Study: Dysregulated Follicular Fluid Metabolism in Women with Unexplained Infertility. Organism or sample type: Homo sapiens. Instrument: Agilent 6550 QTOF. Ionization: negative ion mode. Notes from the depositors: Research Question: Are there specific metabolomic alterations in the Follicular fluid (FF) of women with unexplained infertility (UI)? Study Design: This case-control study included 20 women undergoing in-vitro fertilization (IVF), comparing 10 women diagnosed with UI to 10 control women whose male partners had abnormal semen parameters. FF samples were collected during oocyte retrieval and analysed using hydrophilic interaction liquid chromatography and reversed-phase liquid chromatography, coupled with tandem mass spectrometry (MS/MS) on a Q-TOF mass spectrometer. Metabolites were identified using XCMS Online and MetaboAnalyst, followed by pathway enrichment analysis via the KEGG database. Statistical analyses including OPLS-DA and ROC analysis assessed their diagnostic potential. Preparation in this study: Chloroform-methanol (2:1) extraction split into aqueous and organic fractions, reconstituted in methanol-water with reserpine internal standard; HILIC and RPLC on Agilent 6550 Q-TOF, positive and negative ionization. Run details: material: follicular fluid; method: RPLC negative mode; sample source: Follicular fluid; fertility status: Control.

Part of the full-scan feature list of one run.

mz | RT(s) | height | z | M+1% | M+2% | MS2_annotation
193.813 | 184 | 4.6e3 | - | - | - |
142.064 | 193 | 5.6e3 | - | - | - |
257.817 | 206 | 5.7e3 | - | - | - |
255.819 | 206 | 5.5e3 | - | - | - |
219.843 | 210 | 8.0e3 | - | - | - |
411.003 | 272 | 5.6e3 | 1 | 27 | 43 |
353.046 | 276 | 8.8e4 | 1 | 18 | 6 |
375.026 | 281 | 5.0e3 | 1 | 25 | 13 |
397.174 | 281 | 3.7e3 | 1 | 33 | - |
221.841 | 298 | 5.7e3 | 1 | 12 | - |
209.152 | 307 | 4.0e3 | 1 | 18 | - |
383.150 | 309 | 1.5e4 | 1 | 22 | 11 |
398.059 | 309 | 3.5e3 | 1 | 24 | - |
229.994 | 312 | 3.7e4 | 1 | 9 | 4 |
382.065 | 312 | 2.5e4 | 1 | 20 | 7 |
351.024 | 320 | 3.4e3 | - | - | - |
421.139 | 327 | 7.9e3 | 1 | 25 | 34 |
374.219 | 331 | 4.2e4 | 1 | 19 | 30 |
293.173 | 342 | 7.4e3 | 1 | 20 | - |
153.867 | 347 | 4.1e3 | - | - | - |
410.220 | 359 | 5.7e5 | 1 | 22 | 32 |
374.243 | 359 | 1.2e5 | 1 | 20 | 3 |
785.470 | 359 | 1.3e4 | 1 | 48 | 47 |
134.892 | 359 | 7.9e3 | - | - | - |
413.214 | 361 | 3.8e4 | 1 | 15 | - |
420.248 | 361 | 2.5e4 | 1 | 25 | 4 |
742.407 | 363 | 1.6e4 | 1 | 44 | - |
367.157 | 369 | 3.3e5 | 1 | 19 | - |
487.303 | 369 | 1.5e4 | 1 | 28 | 35 |
425.114 | 371 | 1.2e4 | 1 | 25 | 42 |
353.037 | 371 | 4.1e3 | - | - | - |
345.203 | 381 | 3.4e3 | - | - | - |
390.237 | 388 | 1.2e4 | 1 | 25 | 6 |
744.420 | 391 | 6.7e3 | 1 | 43 | 18 |
465.246 | 391 | 3.5e3 | 1 | 25 | - |
369.171 | 393 | 1.3e5 | 1 | 18 | 6 |
600.386 | 395 | 8.2e3 | 1 | 30 | 36 |
427.125 | 395 | 5.7e3 | 1 | 29 | - |
421.152 | 401 | 1.6e4 | 1 | 19 | 33 |
415.211 | 410 | 3.9e3 | 1 | 29 | - |
464.298 | 417 | 5.8e3 | 1 | 30 | - |
427.212 | 422 | 4.8e3 | 1 | 30 | - |
649.362 | 422 | 4.8e3 | 1 | 39 | 44 |
447.131 | 427 | 1.2e4 | 1 | 22 | 7 |
643.241 | 432 | 1.4e5 | 1 | 32 | 34 |
146.865 | 432 | 1.7e4 | - | - | - |
144.868 | 435 | 1.6e4 | - | - | - |
485.296 | 435 | 8.0e3 | - | - | - |
148.862 | 435 | 6.1e3 | - | - | - |
150.886 | 435 | 3.3e3 | - | - | - |
156.894 | 437 | 4.1e3 | - | - | - |
397.202 | 447 | 3.4e4 | 1 | 26 | - |
380.987 | 447 | 3.6e3 | - | - | - |
506.262 | 451 | 5.5e3 | - | - | - |
448.304 | 453 | 7.2e4 | 1 | 27 | 5 |
483.285 | 453 | 1.6e4 | 1 | 48 | 49 |
399.215 | 457 | 9.2e3 | 1 | 24 | 11 |
158.845 | 457 | 3.6e3 | - | - | - |
395.187 | 459 | 2.1e4 | 1 | 23 | - |
170.832 | 459 | 3.7e3 | - | - | - |
164.834 | 462 | 1.6e4 | - | - | - |
498.286 | 462 | 6.4e3 | 1 | 32 | 13 |
481.272 | 462 | 5.2e3 | 1 | 30 | - |
130.888 | 476 | 6.7e3 | - | - | - |
449.252 | 479 | 1.7e4 | 1 | 32 | - |
162.837 | 480 | 5.1e4 | - | - | - |
284.221 | 480 | 4.1e3 | - | - | - |
430.990 | 481 | 3.3e3 | - | - | - |
160.840 | 484 | 4.9e4 | - | - | - |
128.890 | 484 | 6.5e3 | - | - | - |
154.896 | 484 | 5.3e3 | - | - | - |
293.208 | 484 | 5.0e3 | 1 | 25 | - |
265.146 | 487 | 8.9e4 | 1 | 13 | 5 |
172.837 | 487 | 6.6e3 | - | - | - |
174.836 | 492 | 6.1e3 | - | - | - |
502.269 | 494 | 2.2e4 | 1 | 24 | 30 |
311.213 | 494 | 1.3e4 | - | - | - |
430.987 | 498 | 3.6e3 | - | - | - |
297.150 | 507 | 3.1e4 | 1 | 18 | 6 | C16H25O3S-
309.171 | 507 | 1.5e4 | 1 | 17 | - |
576.283 | 507 | 3.9e3 | - | - | - |
478.291 | 511 | 3.4e4 | 1 | 27 | - |
431.313 | 511 | 2.1e4 | 1 | 28 | 6 |
353.196 | 511 | 9.1e3 | 1 | 19 | 11 |
467.289 | 511 | 6.6e3 | 1 | 25 | 35 |
534.234 | 511 | 4.2e3 | 1 | 40 | 41 |
500.276 | 515 | 5.7e4 | 1 | 26 | - | LPE 20:4, C25H44NO7P [M-H]-
476.276 | 515 | 5.7e4 | 1 | 24 | - | LPE 18:2, C23H44NO7P [M-H]-
516.283 | 515 | 8.7e3 | 1 | 28 | 35 |
466.289 | 515 | 6.4e3 | - | - | - |
465.278 | 515 | 4.0e3 | - | - | - |
538.310 | 515 | 3.7e3 | - | - | - |
612.257 | 519 | 1.6e4 | 1 | 33 | 71 |
453.319 | 519 | 8.7e3 | - | - | - |
554.301 | 522 | 6.2e5 | 1 | 27 | 36 |
504.308 | 522 | 3.5e5 | 1 | 23 | - | C25H47NO7P-
311.167 | 522 | 6.2e4 | 1 | 18 | 5 |
452.276 | 522 | 3.6e4 | 1 | 26 | - | LPE 16:0, C21H44NO7P [M-H]-
271.226 | 522 | 3.2e4 | 1 | 15 | - | C16H31O3-
524.276 | 522 | 1.8e4 | 1 | 30 | - |
279.231 | 522 | 1.3e4 | 1 | 20 | - |
636.257 | 522 | 6.7e3 | 1 | 38 | 75 |
995.607 | 522 | 6.5e3 | 1 | 55 | 43 |
971.606 | 522 | 5.2e3 | 1 | 58 | - |
407.276 | 522 | 4.8e3 | 1 | 38 | - |
339.250 | 522 | 4.1e3 | - | - | - |
578.301 | 527 | 2.6e5 | 1 | 26 | - |
564.328 | 527 | 4.6e4 | 1 | 27 | - |
529.308 | 527 | 3.3e4 | - | - | - |
351.251 | 527 | 3.6e3 | - | - | - |
602.299 | 532 | 2.4e4 | 1 | 33 | - |
588.328 | 532 | 1.9e4 | 1 | 35 | - |
297.241 | 532 | 8.1e3 | - | - | - |
947.607 | 532 | 5.0e3 | 1 | 46 | - |
363.251 | 532 | 4.1e3 | - | - | - |
595.286 | 535 | 3.4e4 | 1 | 30 | - | LPI 18:2, C27H49O12P [M-H]-
581.304 | 535 | 2.5e4 | - | - | - |
552.306 | 535 | 1.1e4 | 1 | 33 | - |
589.262 | 535 | 7.5e3 | - | - | - |
806.497 | 535 | 5.4e3 | 1 | 58 | - |
619.287 | 539 | 9.0e4 | 1 | 27 | - | LPI 20:4, C29H49O12P [M-H]-
255.231 | 539 | 3.7e4 | 1 | 17 | - |
590.256 | 539 | 1.9e4 | - | - | - |
526.291 | 539 | 6.7e3 | 1 | 31 | - |
973.621 | 539 | 4.5e3 | 1 | 52 | - |
319.261 | 539 | 4.3e3 | - | - | - |
353.266 | 539 | 3.8e3 | - | - | - |
530.301 | 542 | 1.8e6 | 1 | 26 | 32 |
480.308 | 542 | 1.2e6 | 1 | 24 | 4 |
540.329 | 542 | 1.8e5 | 1 | 26 | - |
580.312 | 542 | 1.0e5 | - | - | - |
365.268 | 542 | 4.8e4 | 1 | 21 | 6 | C22H37O4-
321.218 | 542 | 2.1e4 | 1 | 17 | - |
820.514 | 542 | 1.2e4 | 1 | 43 | 16 |
347.257 | 542 | 1.0e4 | 1 | 23 | - |
323.257 | 542 | 9.2e3 | 1 | 25 | - |
436.283 | 542 | 4.2e3 | - | - | - |
592.254 | 542 | 3.7e3 | - | - | - |
640.200 | 542 | 3.7e3 | - | - | - |
588.259 | 548 | 3.1e4 | - | - | - |
590.343 | 548 | 8.5e3 | 1 | 35 | - |
477.318 | 548 | 4.6e3 | - | - | - |
436.311 | 548 | 3.9e3 | - | - | - |
325.183 | 550 | 1.1e5 | 1 | 18 | 5 | C18H29O3S-
582.315 | 550 | 2.9e4 | 1 | 32 | - |
566.344 | 550 | 2.9e4 | 1 | 29 | - |
293.177 | 550 | 1.7e4 | 1 | 17 | - |
479.331 | 550 | 1.6e4 | - | - | - |
621.299 | 550 | 1.4e4 | 1 | 30 | - |
421.224 | 550 | 1.2e4 | 1 | 25 | - |
591.258 | 550 | 5.7e3 | - | - | - |
389.267 | 550 | 5.6e3 | - | - | - |
303.230 | 550 | 5.0e3 | - | - | - |
377.266 | 550 | 4.4e3 | - | - | - |
455.335 | 550 | 4.2e3 | - | - | - |
642.197 | 550 | 3.4e3 | - | - | - |
556.315 | 555 | 3.7e5 | 1 | 25 | - |
506.324 | 555 | 1.7e5 | 1 | 25 | - |
433.234 | 555 | 1.7e4 | 1 | 26 | - |
604.312 | 555 | 1.5e4 | - | - | - |
409.293 | 555 | 8.2e3 | 1 | 35 | - |
598.298 | 555 | 5.7e3 | - | - | - |
379.282 | 555 | 3.6e3 | - | - | - |
507.364 | 558 | 1.9e4 | - | - | - |
597.302 | 558 | 1.7e4 | - | - | - | LPI 18:1, C27H51O12P [M-H]-
457.234 | 558 | 1.3e4 | 1 | 25 | - |
435.309 | 558 | 1.3e4 | - | - | - |
514.304 | 558 | 1.3e4 | 1 | 31 | - |
614.271 | 558 | 9.9e3 | 1 | 28 | - |
505.349 | 558 | 9.5e3 | - | - | - |
347.292 | 558 | 5.8e3 | - | - | - |
530.989 | 558 | 4.1e3 | - | - | - |
975.638 | 558 | 3.5e3 | 1 | 67 | - |
391.283 | 563 | 7.9e4 | 1 | 22 | - |
461.325 | 563 | 1.5e4 | - | - | - |
544.317 | 563 | 1.5e4 | 1 | 29 | 32 |
516.316 | 563 | 1.3e4 | 1 | 32 | 33 |
299.257 | 563 | 1.0e4 | 1 | 22 | - |
606.325 | 563 | 9.5e3 | 1 | 32 | 32 |
494.323 | 563 | 8.2e3 | 1 | 45 | - |
337.203 | 563 | 4.5e3 | - | - | - |
345.277 | 563 | 3.8e3 | - | - | - |
281.246 | 566 | 1.5e4 | 1 | 24 | - |
542.334 | 566 | 1.3e4 | 1 | 30 | - |
411.309 | 566 | 6.7e3 | - | - | - |
413.323 | 566 | 3.8e3 | - | - | - |
499.315 | 566 | 3.7e3 | - | - | - |
447.252 | 566 | 3.6e3 | - | - | - |
437.325 | 571 | 3.4e4 | 1 | 27 | - |
393.298 | 571 | 2.2e4 | 1 | 24 | - |
457.349 | 571 | 1.0e4 | 1 | 33 | - |
409.236 | 571 | 4.3e3 | - | - | - |
459.308 | 571 | 3.7e3 | - | - | - |
417.334 | 571 | 3.4e3 | - | - | - |
483.366 | 574 | 3.2e4 | 1 | 28 | - |
441.354 | 574 | 1.2e4 | 1 | 30 | - |
417.299 | 574 | 8.8e3 | 1 | 27 | - |
355.283 | 574 | 5.9e3 | - | - | - |
425.324 | 574 | 5.9e3 | - | - | - |
405.299 | 574 | 5.5e3 | - | - | - |
459.249 | 574 | 4.3e3 | - | - | - |
442.085 | 574 | 3.4e3 | - | - | - |
558.332 | 579 | 8.8e5 | 1 | 27 | 33 |
463.341 | 579 | 1.0e5 | 1 | 27 | - |
568.360 | 579 | 7.0e4 | 1 | 26 | 7 | C26H54NO7P [M+HCOO]-
339.198 | 579 | 6.3e4 | 1 | 19 | 6 |
616.288 | 579 | 2.6e4 | 1 | 28 | 65 |
449.323 | 579 | 9.8e3 | 1 | 29 | - |
395.313 | 579 | 8.5e3 | - | - | - |
462.325 | 579 | 5.1e3 | - | - | - |
508.340 | 582 | 4.2e5 | 1 | 26 | 4 |
439.341 | 582 | 5.2e4 | 1 | 26 | - |
419.315 | 582 | 2.8e4 | 1 | 28 | - |
451.340 | 582 | 2.4e4 | 1 | 29 | - |
487.338 | 582 | 9.4e3 | 1 | 29 | - |
407.314 | 582 | 8.6e3 | - | - | - |
584.344 | 582 | 7.1e3 | 1 | 45 | 39 |
423.248 | 582 | 5.0e3 | - | - | - |
435.250 | 582 | 4.4e3 | - | - | - |
549.375 | 582 | 3.9e3 | - | - | - |
465.357 | 587 | 1.3e5 | 1 | 27 | - | C28H49O5-
489.356 | 587 | 5.8e4 | 1 | 30 | - |
485.380 | 587 | 2.5e4 | 1 | 26 | - |
283.262 | 587 | 1.6e4 | - | - | - |
409.329 | 587 | 9.5e3 | - | - | - |
431.313 | 587 | 6.8e3 | - | - | - |
599.317 | 587 | 6.2e3 | - | - | - |
397.329 | 587 | 5.6e3 | - | - | - |
501.329 | 587 | 4.9e3 | - | - | - |
421.330 | 590 | 4.8e4 | 1 | 25 | - |
453.355 | 590 | 1.8e4 | 1 | 31 | - |
443.314 | 590 | 1.4e4 | 1 | 30 | - |
551.392 | 590 | 7.9e3 | - | - | - |
533.381 | 595 | 2.0e4 | 1 | 36 | - |
553.404 | 595 | 1.3e4 | 1 | 36 | - |
510.384 | 595 | 9.4e3 | - | - | - |
315.252 | 595 | 3.7e3 | - | - | - |
445.331 | 598 | 2.6e5 | 1 | 27 | - |
467.373 | 598 | 2.4e5 | 1 | 27 | 8 |
511.397 | 598 | 4.3e4 | 1 | 30 | - |
535.398 | 598 | 3.7e4 | 1 | 35 | - | C32H55O6-
423.345 | 598 | 3.3e4 | 1 | 26 | - |
513.411 | 598 | 2.3e4 | 1 | 28 | - |
433.331 | 598 | 2.2e4 | 1 | 27 | - |
411.345 | 598 | 1.9e4 | 1 | 24 | - |
653.299 | 598 | 1.9e4 | 1 | 34 | - |
559.395 | 598 | 1.8e4 | - | - | - |
503.346 | 598 | 8.4e3 | - | - | - |
399.325 | 598 | 5.1e3 | - | - | - |
555.422 | 598 | 5.1e3 | - | - | - |
671.267 | 602 | 3.5e5 | 1 | 33 | 33 |
537.415 | 602 | 2.5e5 | 1 | 32 | - |
447.346 | 602 | 2.0e5 | 1 | 25 | - |
491.372 | 602 | 1.1e5 | 1 | 29 | - |
435.345 | 602 | 3.1e4 | 1 | 27 | - |
479.369 | 602 | 1.3e4 | 1 | 32 | - |
441.389 | 602 | 1.2e4 | - | - | - |
681.294 | 602 | 1.1e4 | - | - | - |
483.318 | 602 | 8.9e3 | - | - | - |
403.355 | 602 | 7.1e3 | - | - | - |
401.339 | 602 | 4.6e3 | - | - | - |
539.431 | 605 | 5.3e5 | 1 | 33 | 7 | C32H59O6-
517.388 | 605 | 1.1e5 | 1 | 31 | - |
425.362 | 605 | 8.0e4 | 1 | 26 | - |
561.411 | 605 | 3.0e4 | 1 | 33 | - |
515.371 | 605 | 1.8e4 | 1 | 33 | - |
471.342 | 605 | 1.2e4 | 1 | 31 | - |
481.385 | 605 | 8.1e3 | 1 | 38 | - |
564.393 | 605 | 7.2e3 | - | - | - |
583.253 | 605 | 7.0e3 | 1 | 42 | - |
527.344 | 605 | 5.8e3 | - | - | - |
397.364 | 605 | 4.6e3 | - | - | - |
577.399 | 605 | 3.9e3 | - | - | - |
586.362 | 605 | 3.5e3 | - | - | - |
493.388 | 609 | 1.7e5 | 1 | 27 | - | C30H53O5-
449.362 | 609 | 1.5e5 | 1 | 25 | - |
519.404 | 609 | 1.3e5 | 1 | 30 | - |
473.361 | 609 | 8.6e4 | 1 | 27 | - |
437.359 | 609 | 2.0e4 | 1 | 27 | - |
563.427 | 609 | 1.7e4 | 1 | 44 | - |
611.483 | 609 | 1.3e4 | 1 | 36 | - |
461.358 | 609 | 1.2e4 | 1 | 29 | - |
529.357 | 609 | 6.7e3 | - | - | - |
581.435 | 609 | 6.2e3 | - | - | - |
555.376 | 609 | 5.6e3 | - | - | - |
583.447 | 609 | 5.4e3 | - | - | - |
579.419 | 609 | 3.8e3 | - | - | - |
603.422 | 609 | 3.8e3 | - | - | - |
495.404 | 612 | 1.6e5 | 1 | 28 | 8 |
473.282 | 612 | 1.1e5 | 1 | 25 | 6 |
475.376 | 612 | 5.5e4 | 1 | 30 | - |
565.444 | 612 | 4.2e4 | 1 | 35 | - | C34H61O6-
451.376 | 612 | 4.1e4 | 1 | 29 | - | C28H51O4-
609.469 | 612 | 1.9e4 | 1 | 38 | - |
607.454 | 612 | 1.3e4 | 1 | 38 | - |
463.374 | 612 | 1.1e4 | - | - | - |
543.401 | 612 | 1.0e4 | 1 | 36 | - |
411.380 | 612 | 8.2e3 | - | - | - |
439.374 | 612 | 7.8e3 | 1 | 31 | - |
605.437 | 612 | 7.4e3 | 1 | 40 | - |
542.844 | 612 | 4.4e3 | - | - | - |
521.420 | 615 | 1.9e5 | 1 | 31 | - |
591.462 | 615 | 1.4e5 | 1 | 35 | - |
567.461 | 615 | 1.1e5 | 1 | 34 | - |
545.419 | 615 | 3.7e4 | 1 | 37 | - |
589.444 | 615 | 2.8e4 | 1 | 38 | - |
499.376 | 615 | 1.1e4 | 1 | 38 | - |
613.499 | 615 | 5.4e3 | - | - | - |
544.842 | 615 | 3.8e3 | - | - | - |
593.478 | 619 | 5.6e5 | 1 | 39 | - |
501.393 | 619 | 6.1e4 | 1 | 30 | - |
547.434 | 619 | 3.5e4 | 1 | 34 | - |
477.392 | 619 | 2.8e4 | 1 | 30 | - |
615.458 | 619 | 2.6e4 | 1 | 40 | - |
557.393 | 619 | 8.8e3 | - | - | - |
453.390 | 619 | 8.1e3 | - | - | - |
629.447 | 619 | 5.5e3 | - | - | - |
651.426 | 619 | 4.1e3 | - | - | - |
271.226 | 619 | 3.9e3 | - | - | - |
509.415 | 619 | 3.4e3 | - | - | - |
595.494 | 623 | 9.3e5 | 1 | 38 | 8 |
503.408 | 623 | 6.4e4 | 1 | 28 | - |
617.474 | 623 | 4.2e4 | 1 | 36 | 13 | C36H66NaO6-
479.407 | 623 | 9.5e3 | 1 | 35 | - |
631.463 | 623 | 8.9e3 | 1 | 36 | 53 |
653.441 | 623 | 6.0e3 | - | - | - |
675.429 | 623 | 4.0e3 | - | - | - |
573.451 | 627 | 1.4e5 | 1 | 36 | - |
523.434 | 627 | 5.6e4 | 1 | 29 | - |
571.434 | 627 | 1.7e4 | 1 | 40 | - |
585.426 | 627 | 5.5e3 | - | - | - |
575.467 | 631 | 2.9e5 | 1 | 34 | - |
549.451 | 631 | 1.2e5 | 1 | 34 | - |
569.475 | 631 | 4.8e4 | 1 | 33 | - | C34H65O6-
529.424 | 631 | 4.5e4 | 1 | 34 | - |
505.423 | 631 | 2.7e4 | 1 | 35 | - |
525.447 | 631 | 1.7e4 | 1 | 32 | - | C32H61O5-
611.440 | 631 | 1.0e4 | 1 | 40 | 95 |
587.431 | 631 | 7.9e3 | - | - | - |
666.056 | 631 | 6.7e3 | - | - | - |
599.460 | 631 | 6.4e3 | 1 | 48 | - |
481.422 | 631 | 6.2e3 | - | - | - |
527.407 | 631 | 5.0e3 | - | - | - |
667.042 | 631 | 4.7e3 | - | - | - |
577.482 | 634 | 2.3e5 | 1 | 32 | 26 |
551.467 | 634 | 1.6e5 | 1 | 32 | 12 |
531.440 | 634 | 4.3e4 | 1 | 36 | - |
896.584 | 634 | 1.5e4 | 1 | 57 | 41 |
581.505 | 634 | 1.3e4 | - | - | - |
707.487 | 634 | 6.4e3 | 1 | 42 | - |
734.531 | 634 | 6.0e3 | - | - | - |
583.487 | 634 | 3.5e3 | - | - | - |
709.504 | 639 | 5.2e4 | 1 | 36 | 36 |
555.441 | 639 | 3.1e4 | 1 | 34 | - |
533.454 | 639 | 2.6e4 | 1 | 36 | - | C34H61O4-
659.510 | 639 | 1.1e4 | 1 | 41 | - |
719.529 | 639 | 4.6e3 | - | - | - |
557.457 | 644 | 4.3e5 | 1 | 36 | - |
559.472 | 644 | 2.8e5 | 1 | 32 | - |
735.521 | 644 | 1.5e5 | 1 | 40 | - |
685.526 | 644 | 2.1e4 | 1 | 37 | - |
465.303 | 644 | 1.7e4 | 1 | 30 | - |
535.470 | 644 | 1.4e4 | 1 | 41 | - |
745.546 | 644 | 1.2e4 | - | - | - |
609.504 | 644 | 6.4e3 | - | - | - |
505.334 | 644 | 4.5e3 | - | - | - |
808.523 | 644 | 4.3e3 | 1 | 54 | - |
645.484 | 644 | 3.8e3 | - | - | - |
737.536 | 647 | 5.5e5 | 1 | 46 | 41 |
561.486 | 647 | 9.4e4 | 1 | 31 | 17 |
687.543 | 647 | 7.6e4 | 1 | 39 | 9 |
723.519 | 647 | 2.0e4 | 1 | 45 | 34 |
537.486 | 647 | 1.7e4 | 1 | 38 | - |
714.506 | 647 | 1.6e4 | 1 | 41 | - |
762.508 | 647 | 1.6e4 | - | - | - |
611.522 | 647 | 1.6e4 | 1 | 39 | - |
797.492 | 647 | 1.2e4 | 1 | 42 | - |
647.498 | 647 | 9.5e3 | - | - | - |
761.533 | 647 | 5.1e3 | - | - | - |
673.516 | 647 | 5.1e3 | - | - | - |
637.535 | 647 | 4.5e3 | - | - | - |
649.497 | 647 | 3.7e3 | - | - | - |
832.523 | 647 | 3.5e3 | - | - | - |
753.530 | 647 | 3.3e3 | - | - | - |
571.496 | 652 | 1.1e5 | 1 | 34 | - |
763.547 | 652 | 3.6e4 | - | - | - |
764.533 | 652 | 1.8e4 | - | - | - |
722.512 | 652 | 1.5e4 | - | - | - |
716.518 | 652 | 5.4e3 | - | - | - |
713.553 | 652 | 4.7e3 | - | - | - |
509.329 | 652 | 4.5e3 | - | - | - |
790.517 | 655 | 1.5e4 | - | - | - |
771.524 | 655 | 6.7e3 | 1 | 68 | - |
814.513 | 655 | 5.8e3 | 1 | 56 | - |
792.532 | 660 | 3.7e5 | 1 | 42 | 47 |
816.531 | 660 | 2.3e5 | 1 | 45 | 64 |
599.527 | 660 | 1.3e5 | 1 | 36 | 35 |
766.538 | 660 | 4.3e4 | 1 | 43 | 30 |
742.538 | 660 | 3.7e4 | 1 | 40 | 25 |
840.530 | 660 | 2.8e4 | 1 | 49 | - |
